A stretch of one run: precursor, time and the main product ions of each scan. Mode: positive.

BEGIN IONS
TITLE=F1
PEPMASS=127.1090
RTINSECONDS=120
127.108 100
109.098 100
84.956 11
109.023 10
81.066 7
110.102 6
102.966 6
END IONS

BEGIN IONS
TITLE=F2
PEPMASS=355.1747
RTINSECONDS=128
355.173 100
157.120 12
231.048 10
213.102 10
327.108 8
117.085 7
246.896 7
256.126 6
317.117 5
352.228 5
END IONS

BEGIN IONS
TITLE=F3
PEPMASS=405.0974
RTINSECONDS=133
343.152 100
386.251 92
210.053 67
147.103 65
157.011 56
386.176 52
215.057 50
403.193 46
318.171 44
325.062 44
END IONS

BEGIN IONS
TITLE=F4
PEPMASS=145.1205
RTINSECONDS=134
109.098 100
127.111 22
145.119 11
END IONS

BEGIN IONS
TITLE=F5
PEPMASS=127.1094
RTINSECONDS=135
109.096 100
127.108 19
81.067 11
84.962 7
END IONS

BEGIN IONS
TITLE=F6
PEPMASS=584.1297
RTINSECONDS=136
437.088 100
455.096 98
584.137 96
518.599 65
313.065 62
367.079 50
387.039 49
566.153 39
399.041 37
369.035 36
END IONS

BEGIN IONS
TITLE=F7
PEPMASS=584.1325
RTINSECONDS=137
313.069 100
584.126 85
369.031 74
433.116 65
437.086 62
455.088 55
405.058 53
186.080 50
224.113 49
335.051 48
END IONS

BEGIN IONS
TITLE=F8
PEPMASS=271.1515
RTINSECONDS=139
271.149 100
237.059 9
245.990 8
263.064 8
222.861 7
264.986 7
211.980 7
137.131 6
150.965 6
145.049 6
END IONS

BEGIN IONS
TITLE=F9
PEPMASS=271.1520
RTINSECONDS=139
271.152 100
247.087 8
214.075 5
98.969 4
226.137 4
191.025 4
116.048 3
254.092 3
END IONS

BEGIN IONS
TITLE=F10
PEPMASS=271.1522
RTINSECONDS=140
271.151 100
234.813 7
243.080 5
177.054 5
149.097 5
121.062 4
221.032 4
228.097 4
254.191 4
195.012 3
END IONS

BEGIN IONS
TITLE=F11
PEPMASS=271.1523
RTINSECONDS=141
271.153 100
137.096 9
249.088 8
149.091 7
242.952 6
179.079 5
192.996 5
264.887 5
219.021 4
213.008 4
END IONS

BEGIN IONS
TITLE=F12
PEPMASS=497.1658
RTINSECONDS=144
497.164 100
209.996 7
281.047 7
394.034 7
339.187 7
377.096 7
121.069 6
255.016 6
482.111 6
275.185 6
END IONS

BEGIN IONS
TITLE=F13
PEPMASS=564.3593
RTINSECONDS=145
564.363 100
177.055 75
547.337 73
145.026 26
548.337 18
89.054 14
133.084 13
313.077 13
87.039 12
177.110 7
END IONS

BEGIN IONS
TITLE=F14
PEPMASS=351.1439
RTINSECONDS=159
247.132 100
351.141 88
126.997 29
265.142 18
248.133 13
127.035 5
155.068 4
231.038 4
335.086 4
298.145 4
END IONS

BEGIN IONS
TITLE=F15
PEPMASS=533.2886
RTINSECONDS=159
533.289 100
160.075 17
207.068 15
206.135 5
121.097 4
81.028 4
337.235 4
512.152 4
205.137 4
228.075 4
END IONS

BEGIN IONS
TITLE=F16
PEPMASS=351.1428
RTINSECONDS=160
351.140 100
247.134 53
265.145 33
271.062 30
318.075 25
341.068 19
126.996 16
272.062 15
243.053 11
248.140 10
END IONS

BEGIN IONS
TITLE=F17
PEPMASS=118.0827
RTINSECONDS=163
118.082 100
94.940 10
END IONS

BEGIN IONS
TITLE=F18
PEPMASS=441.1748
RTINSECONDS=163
441.178 100
439.231 26
289.052 18
423.159 8
397.179 7
411.652 6
95.078 6
179.074 4
361.171 4
287.046 4
END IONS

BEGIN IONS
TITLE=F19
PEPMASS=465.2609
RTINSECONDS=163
465.262 100
160.073 25
301.068 17
420.205 12
205.133 8
312.183 7
359.948 7
421.052 6
241.000 6
427.102 6
END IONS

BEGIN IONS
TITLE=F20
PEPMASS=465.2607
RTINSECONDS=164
465.259 100
160.070 16
163.069 13
203.021 12
127.038 12
184.130 11
162.077 10
170.971 10
112.038 9
301.093 9
END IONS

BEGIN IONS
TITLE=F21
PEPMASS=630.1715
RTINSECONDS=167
303.087 100
476.116 21
465.141 18
153.016 15
304.091 13
449.141 11
177.054 11
630.168 10
129.052 10
85.024 10
END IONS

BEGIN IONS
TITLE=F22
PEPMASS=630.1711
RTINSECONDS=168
303.087 100
476.116 30
449.142 23
465.144 21
153.017 19
630.172 18
85.024 14
304.090 14
177.054 13
377.054 11
END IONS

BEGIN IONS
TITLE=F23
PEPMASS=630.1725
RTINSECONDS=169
303.088 100
301.071 70
465.139 25
302.076 21
475.107 18
449.150 17
304.089 15
147.066 15
331.098 14
611.188 14
END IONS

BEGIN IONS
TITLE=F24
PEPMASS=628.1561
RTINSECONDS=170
301.072 100
463.131 42
393.041 38
286.059 37
475.106 36
304.094 35
303.085 34
360.022 33
302.079 26
330.071 26
END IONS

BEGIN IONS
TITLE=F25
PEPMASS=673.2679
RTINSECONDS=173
673.274 100
513.617 15
158.053 13
167.042 13
309.077 13
670.820 12
545.865 12
147.071 11
369.129 11
642.226 11
END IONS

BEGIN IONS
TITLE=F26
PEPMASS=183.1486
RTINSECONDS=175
156.136 100
183.151 72
159.969 28
89.937 8
106.937 8
126.951 7
131.972 7
156.110 7
157.137 5
153.053 5
END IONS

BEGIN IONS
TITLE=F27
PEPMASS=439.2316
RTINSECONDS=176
439.228 100
328.067 11
278.069 10
345.145 10
231.061 9
105.019 9
173.048 8
140.066 8
158.059 8
409.150 8
END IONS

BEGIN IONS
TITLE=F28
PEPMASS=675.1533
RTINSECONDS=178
349.131 100
675.158 76
329.093 30
353.028 28
350.129 19
330.095 17
613.151 16
673.279 14
147.047 13
153.057 13
END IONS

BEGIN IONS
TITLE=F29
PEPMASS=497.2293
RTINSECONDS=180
497.230 100
189.158 20
121.091 13
403.007 13
89.058 13
135.117 13
409.203 13
326.127 12
160.075 12
436.535 11
END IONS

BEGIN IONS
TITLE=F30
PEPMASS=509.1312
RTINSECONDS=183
494.181 100
307.132 23
307.109 14
495.171 13
293.178 11
350.139 11
425.187 11
451.174 11
389.083 10
502.719 10
END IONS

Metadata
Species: Citrus sinensis
Instrument: maXis 4G
Material: leaf
Extract: ethanol (100%)
Project: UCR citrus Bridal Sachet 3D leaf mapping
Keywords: citrus, orange, HLB, greening, leaf
